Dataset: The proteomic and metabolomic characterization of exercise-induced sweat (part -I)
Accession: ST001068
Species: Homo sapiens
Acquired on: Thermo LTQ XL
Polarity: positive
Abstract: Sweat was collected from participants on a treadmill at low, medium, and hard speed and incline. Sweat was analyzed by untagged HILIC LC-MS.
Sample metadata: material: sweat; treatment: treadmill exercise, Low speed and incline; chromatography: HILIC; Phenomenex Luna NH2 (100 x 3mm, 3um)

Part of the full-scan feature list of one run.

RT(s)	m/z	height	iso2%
623	72.081	1.6e5	-
624	186.877	2.2e5	-
625	87.091	1.8e5	-
629	166.086	1.6e5	-
630	76.039	2.0e5	-
633	166.086	3.0e5	-
635	72.081	1.6e5	-
635	90.091	2.1e5	-
636	186.875	2.6e5	-
636	167.013	1.5e5	-
637	73.076	1.9e5	-
638	186.851	1.6e5	-
638	73.076	1.6e5	-
639	88.075	5.6e5	-
639	74.060	3.9e5	-
639	86.096	2.8e5	-
640	72.080	2.2e5	-
640	115.086	2.8e5	-
642	87.092	1.4e5	-
642	186.878	2.0e5	-
643	132.102	1.8e6	-
643	90.092	1.6e5	-
645	115.086	3.1e5	-
646	139.119	1.7e6	-
646	118.086	1.3e6	-
646	61.039	8.0e5	-
646	186.018	2.0e5	-
646	166.086	2.8e5	-
646	124.100	8.2e5	-
647	83.060	1.5e5	-
647	167.012	6.1e6	-
647	125.986	2.1e6	-
647	255.944	3.6e5	-
648	115.086	3.6e5	-
649	168.016	3.4e5	-
649	84.960	1.5e5	-
649	186.875	2.4e5	-
649	213.018	3.7e5	-
650	171.991	2.6e5	-
650	72.081	2.5e5	-
651	83.060	1.7e5	-
653	115.086	2.0e5	-
656	83.060	2.0e5	-
657	92.110	2.1e5	-
658	72.080	1.9e5	-
658	122.085	2.6e5	-
660	90.055	1.6e6	-
660	94.062	3.8e5	-
661	72.080	2.1e5	-
661	83.060	2.0e5	-
663	116.070	5.5e5	-
666	72.081	1.8e5	-
667	186.885	2.0e5	-
667	83.060	1.9e5	-
667	61.039	3.0e5	-
669	195.122	2.1e5	-
670	122.085	2.5e5	-
673	195.123	2.4e5	-
674	86.096	2.6e5	-
674	186.874	1.6e5	-
676	186.870	2.1e5	-
678	83.060	2.2e5	-
682	186.867	2.1e5	-
682	86.096	2.4e5	-
682	195.122	2.3e5	-
684	94.062	2.4e5	-
687	186.878	2.8e5	-
687	86.096	2.1e5	-
688	122.085	1.8e5	-
689	74.060	2.5e5	-
689	186.885	2.6e5	-
689	72.080	1.5e5	-
690	171.148	1.7e5	-
692	86.096	2.2e5	-
692	94.062	2.4e5	-
692	195.122	1.7e5	-
694	74.060	2.4e5	-
694	195.122	2.2e5	-
695	186.869	2.2e5	-
696	86.096	2.3e5	-
696	186.887	2.2e5	-
698	61.039	3.2e5	-
699	186.869	2.3e5	-
699	195.122	2.2e5	-
700	83.060	2.2e5	-
701	60.057	5.8e5	-
701	74.060	1.8e5	-
702	73.076	1.8e5	-
702	124.100	2.6e5	-
704	94.062	2.8e5	-
706	195.122	2.0e5	-
707	186.862	2.1e5	-
709	186.875	2.9e5	-
714	74.060	3.0e5	-
715	186.876	2.2e5	-
716	74.060	2.4e5	-
717	94.062	1.8e5	-
718	83.060	2.0e5	-
718	116.070	9.3e5	-
718	76.039	6.3e5	-
718	86.096	2.5e5	-
719	195.122	2.2e5	-
719	122.084	1.9e5	-
720	83.060	1.7e5	-
725	83.060	1.6e5	-
727	195.122	1.7e5	-
731	186.867	3.1e5	-
732	73.076	1.8e5	-
733	186.893	1.9e5	-
733	195.123	2.2e5	-
733	118.086	8.6e5	-
733	86.096	2.9e5	-
734	132.102	2.2e6	-
735	166.086	3.9e5	-
735	116.070	8.0e5	-
735	150.058	2.7e5	-
737	120.065	1.6e5	-
737	186.886	2.4e5	-
738	70.065	1.9e5	-
742	139.118	1.8e5	-
745	86.096	1.9e5	-
749	186.875	2.3e5	-
749	70.065	2.2e5	-
750	76.039	1.8e5	-
751	139.119	2.1e5	-
752	186.871	2.6e5	-
753	90.091	1.7e5	-
753	86.096	1.5e5	-
754	186.879	2.2e5	-
754	83.060	1.6e5	-
756	90.091	1.4e5	-
756	195.122	3.3e5	-
756	139.119	1.5e5	-
757	87.091	1.8e5	-
757	86.096	1.6e5	-
758	186.872	2.6e5	-
758	186.880	2.1e5	-
759	86.096	1.9e5	-
762	79.989	1.7e5	-
763	186.875	2.3e5	-
764	86.096	1.7e5	-
766	90.091	2.3e5	-
767	79.990	2.0e5	-
767	86.096	1.6e5	-
768	72.080	1.4e5	-
768	70.065	1.9e5	-
769	90.091	2.1e5	-
770	75.100	1.7e5	-
770	74.060	3.7e5	-
774	87.091	1.5e5	-
774	86.096	1.5e5	-
775	79.989	1.8e5	-
777	87.092	1.5e5	-
778	90.091	2.0e5	-
780	75.100	1.6e5	-
783	86.096	1.4e5	-
784	139.119	1.6e5	-
784	72.081	1.4e5	-
785	86.096	1.6e5	-
785	87.091	1.8e5	-
786	186.888	1.7e5	-
788	75.100	1.5e5	-
789	186.875	2.0e5	-
792	124.087	1.5e5	-
793	87.091	1.7e5	-
793	79.989	1.7e5	-
793	124.087	1.6e5	-
793	86.096	1.8e5	-
796	124.087	1.7e5	-
797	75.099	2.0e5	-
799	124.087	1.8e5	-
799	75.099	1.8e5	-
801	75.100	1.6e5	-
801	186.888	1.5e5	-
803	124.087	1.9e5	-
803	90.091	1.7e5	-
805	75.099	2.0e5	-
807	186.867	1.7e5	-
808	186.881	1.6e5	-
808	90.091	1.4e5	-
811	186.879	1.9e5	-
811	90.091	1.4e5	-
811	70.065	1.6e5	-
812	79.989	1.6e5	-
812	73.076	1.4e5	-
813	86.096	1.5e5	-
815	186.867	2.0e5	-
815	75.099	1.4e5	-
817	186.867	1.8e5	-
817	79.989	1.5e5	-
817	75.099	1.6e5	-
820	186.887	1.8e5	-
821	86.096	1.4e5	-
822	79.990	1.6e5	-
823	90.091	1.6e5	-
823	186.865	1.6e5	-
826	83.060	1.4e5	-
827	75.100	1.5e5	-
830	87.092	2.1e5	-
831	186.856	1.5e5	-
834	90.055	1.5e5	-
834	75.100	1.5e5	-
836	186.880	1.7e5	-
837	75.100	1.5e5	-
838	79.990	2.2e5	-
839	86.096	1.4e5	-
840	186.868	1.7e5	-
841	90.091	1.4e5	-
845	75.100	1.6e5	-
846	90.091	1.6e5	-
847	186.870	1.6e5	-
848	186.862	1.6e5	-
853	86.096	1.4e5	-
855	217.104	2.3e5	-
858	75.099	1.4e5	-
859	90.055	1.9e5	-
860	186.858	1.5e5	-
864	124.087	2.0e5	-
864	186.866	1.5e5	-
864	217.104	1.9e5	-
871	186.873	1.7e5	-
871	86.096	1.4e5	-
873	186.882	1.4e5	-
873	217.104	2.2e5	-
875	195.122	1.9e5	-
876	186.866	1.9e5	-
877	217.104	1.5e5	-
880	186.860	1.4e5	-
880	217.105	1.9e5	-
888	186.883	1.4e5	-
893	186.883	1.5e5	-
893	86.096	1.5e5	-
898	217.104	2.0e5	-
900	86.096	1.5e5	-
901	83.060	1.4e5	-
901	186.869	1.4e5	-
903	86.096	1.4e5	-
903	186.885	1.4e5	-
904	186.862	1.4e5	-
904	217.104	1.7e5	-
905	83.060	1.4e5	-
909	217.104	1.4e5	-
910	83.060	1.7e5	-
911	217.105	2.1e5	-
912	124.087	1.7e5	-
912	186.869	1.6e5	-
913	86.096	1.5e5	-
914	83.060	1.5e5	-
920	217.104	1.6e5	-
920	86.096	1.4e5	-
922	74.060	1.7e5	-
923	83.060	1.8e5	-
924	217.104	2.5e5	-
929	195.123	1.6e5	-
931	124.087	1.5e5	-
936	83.060	1.8e5	-
936	186.890	1.5e5	-
939	217.105	2.3e5	-
940	195.123	1.6e5	-
940	124.087	1.6e5	-
940	74.060	1.7e5	-
946	217.104	1.5e5	-
952	116.070	1.7e5	-
952	86.096	1.7e5	-
955	195.123	1.5e5	-
957	186.858	1.4e5	-
959	186.875	1.7e5	-
963	90.055	1.9e5	-
963	195.122	1.4e5	-
964	86.096	1.5e5	-
965	186.876	1.8e5	-
969	124.087	1.6e5	-
974	217.104	1.6e5	-
979	195.122	1.4e5	-
979	124.087	1.7e5	-
981	186.884	1.5e5	-
981	124.087	1.6e5	-
982	116.070	2.0e5	-
983	186.871	1.6e5	-
984	217.104	1.9e5	-
992	186.880	1.5e5	-
993	409.151	1.6e5	-
994	116.070	1.5e5	-
997	124.087	1.6e5	-
1002	186.876	1.6e5	-
1003	217.104	1.4e5	-
1004	217.104	2.9e5	-
1004	124.087	1.5e5	-
1004	186.872	1.5e5	-
1005	86.096	1.7e5	-
1010	124.087	1.6e5	-
1011	116.070	1.5e5	-
1012	186.879	1.5e5	-
1015	116.070	1.4e5	-
1017	124.086	1.4e5	-
1017	74.060	1.6e5	-
1022	186.871	1.5e5	-
1024	186.879	1.5e5	-
1028	217.104	1.6e5	-
1028	186.879	1.5e5	-
1029	74.060	1.7e5	-
1031	124.087	1.6e5	-
1032	186.860	1.5e5	-
1034	186.883	1.4e5	-
1037	90.055	2.1e5	-
1039	186.879	1.5e5	-
1039	116.070	1.9e5	-
1043	195.122	1.5e5	-
1045	74.060	1.6e5	-
1050	217.104	1.6e5	-
1052	90.055	1.6e5	-
1054	186.880	1.4e5	-
1057	124.086	1.6e5	-
1059	116.070	1.9e5	-
1062	186.884	1.5e5	-
1065	195.123	1.6e5	-
1067	217.104	1.8e5	-
1067	124.086	1.6e5	-
1067	90.055	1.5e5	-
1072	186.882	1.4e5	-
1073	217.104	1.4e5	-
1076	90.055	1.8e5	-
1077	186.876	1.5e5	-
1077	116.070	1.7e5	-
1077	195.123	1.4e5	-
1080	74.060	1.6e5	-
1082	124.086	1.6e5	-
1083	217.105	2.5e5	-
1083	186.876	1.5e5	-
1083	86.096	1.4e5	-
1091	186.887	1.7e5	-
1091	195.122	1.6e5	-
1091	74.060	1.6e5	-
1093	217.104	1.5e5	-
1095	124.087	1.6e5	-
1096	217.104	2.3e5	-
1098	87.091	1.5e5	-
1099	74.060	1.7e5	-
1100	195.122	1.6e5	-
1104	90.055	1.4e5	-
1106	124.087	1.5e5	-
1114	195.122	1.4e5	-
1115	124.087	1.4e5	-
1118	116.070	1.9e5	-
1118	186.873	1.4e5	-
1123	217.104	1.5e5	-
1124	195.122	1.6e5	-
1125	86.096	1.4e5	-
1138	195.123	1.5e5	-
1139	186.884	1.6e5	-
1139	124.087	1.6e5	-
1149	74.060	1.7e5	-
1153	195.123	1.5e5	-
1156	186.876	1.5e5	-
1157	90.055	1.5e5	-
1160	217.104	1.5e5	-
1160	186.883	1.7e5	-
1163	186.880	1.5e5	-
1165	124.087	1.4e5	-
1168	186.877	1.5e5	-
1170	124.087	1.5e5	-
1171	186.872	1.4e5	-
1189	116.070	1.8e5	-
1192	186.869	1.5e5	-
1194	116.070	1.7e5	-
1196	124.086	1.8e5	-
1207	116.070	1.4e5	-
1210	87.091	1.4e5	-
1212	90.055	1.4e5	-
1215	186.889	1.6e5	-
1217	186.881	1.6e5	-
1222	124.086	1.5e5	-
1223	116.070	2.0e5	-
1227	124.087	1.5e5	-
1227	186.884	1.4e5	-
1230	74.060	1.7e5	-
1230	116.070	1.8e5	-
1236	186.864	1.5e5	-
1237	186.871	1.4e5	-
1239	217.104	1.5e5	-
1240	74.060	1.6e5	-
1244	124.087	1.7e5	-
1246	87.091	1.6e5	-
1246	74.060	1.7e5	-
1253	116.070	2.0e5	-
1260	90.055	1.5e5	-
1266	217.104	1.4e5	-
1270	217.104	1.4e5	-
1270	90.055	1.4e5	-
1271	116.070	2.0e5	-
1272	186.871	1.5e5	-
1276	186.876	1.5e5	-
1279	217.105	1.8e5	-
1283	186.877	1.5e5	-
1285	186.866	1.5e5	-
1286	90.055	1.5e5	-
